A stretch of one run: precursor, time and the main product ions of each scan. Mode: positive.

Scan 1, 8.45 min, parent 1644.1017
125.0001	4
184.0736	100

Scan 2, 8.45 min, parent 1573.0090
109.1016	5
117.0702	7
119.0855	9
121.1014	10
131.0856	10
133.1012	7
135.1171	5
145.1015	6
147.1168	4
159.1169	4
161.1326	4
184.0737	22
301.6852	5
335.2578	5
354.2803	3
645.4885	100
646.4920	82

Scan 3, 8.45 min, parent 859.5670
86.0971	8
125.0003	3
184.0736	100
185.0772	12

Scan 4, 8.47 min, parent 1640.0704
125.0001	4
184.0736	100
854.5704	4

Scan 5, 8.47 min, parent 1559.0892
125.0001	4
184.0736	100
185.0772	6

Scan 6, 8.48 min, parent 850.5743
86.0970	9
125.0000	3
184.0736	100

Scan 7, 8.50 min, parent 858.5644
86.0971	8
184.0736	100

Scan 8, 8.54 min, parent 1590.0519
125.0001	4
184.0736	100
804.5576	6

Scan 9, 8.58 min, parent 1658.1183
125.0002	4
184.0737	100

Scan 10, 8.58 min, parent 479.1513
97.0112	100
479.1523	7

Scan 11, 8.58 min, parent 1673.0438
117.0702	13
119.0860	11
121.1018	4
129.0702	6
131.0858	16
133.1014	8
141.0702	3
143.0861	6
145.1014	10
147.1168	3
157.1014	4
159.1173	5
161.1324	4
171.1170	4
173.1328	4
184.0735	14
201.1641	3
354.2813	5
385.2736	6
695.5047	100
696.5075	87

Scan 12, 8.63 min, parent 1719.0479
119.0861	8
129.0701	4
131.0858	11
133.1016	5
143.0860	4
145.1014	5
159.1176	4
184.0739	11
354.2816	4
385.2746	5
695.5043	100
696.5065	11

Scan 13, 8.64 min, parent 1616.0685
125.0003	4
184.0736	100
780.5518	4

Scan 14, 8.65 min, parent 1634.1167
125.0001	4
184.0736	100

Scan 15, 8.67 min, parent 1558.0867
125.0002	4
184.0736	100

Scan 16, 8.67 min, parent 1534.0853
125.0002	4
184.0736	100
754.5403	3

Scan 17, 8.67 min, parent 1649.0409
117.0706	18
119.0860	20
121.1012	9
129.0697	5
131.0859	20
133.1010	13
135.1170	4
143.0859	7
145.1015	12
147.1163	4
155.0850	3
157.1011	6
159.1169	9
161.1323	7
169.1013	5
171.1172	7
173.1333	5
184.0735	81
185.0773	6
185.1326	3
199.1489	4
201.1635	5
225.0435	5
239.0957	3
299.0626	5
301.6855	10
354.2802	10
355.0700	3
355.2838	3
385.2748	8
671.5025	87
672.5057	74
695.5036	100
696.5078	89
712.1113	10

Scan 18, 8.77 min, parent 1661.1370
125.0001	4
184.0736	100
185.0771	6

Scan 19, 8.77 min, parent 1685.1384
125.0001	4
184.0736	100
185.0774	6

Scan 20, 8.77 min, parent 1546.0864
125.0000	3
184.0736	100

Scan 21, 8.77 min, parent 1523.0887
125.0002	3
184.0736	100
185.0771	7

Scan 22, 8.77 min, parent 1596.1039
125.0001	4
184.0736	100

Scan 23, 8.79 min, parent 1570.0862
125.0002	4
184.0736	100

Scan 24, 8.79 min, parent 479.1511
97.0112	100
479.1516	8

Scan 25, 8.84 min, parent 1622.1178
125.0001	4
184.0737	100

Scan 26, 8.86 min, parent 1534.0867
125.0003	4
184.0737	100

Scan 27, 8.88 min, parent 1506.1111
125.0002	3
184.0736	100
185.0770	6

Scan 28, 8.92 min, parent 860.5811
86.0971	7
184.0736	100

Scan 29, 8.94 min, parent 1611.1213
125.0001	4
184.0735	100
185.0771	6

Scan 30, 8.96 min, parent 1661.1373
125.0001	4
184.0736	100
185.0771	5

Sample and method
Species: Danio rerio
Instrument: Thermo Q Exactive HF-X Orbitrap
Study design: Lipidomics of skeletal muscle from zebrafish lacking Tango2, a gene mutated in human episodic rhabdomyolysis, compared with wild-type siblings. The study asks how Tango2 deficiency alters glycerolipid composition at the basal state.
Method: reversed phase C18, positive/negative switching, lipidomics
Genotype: wild type
Time: 4 weeks
Material: muscle
Sample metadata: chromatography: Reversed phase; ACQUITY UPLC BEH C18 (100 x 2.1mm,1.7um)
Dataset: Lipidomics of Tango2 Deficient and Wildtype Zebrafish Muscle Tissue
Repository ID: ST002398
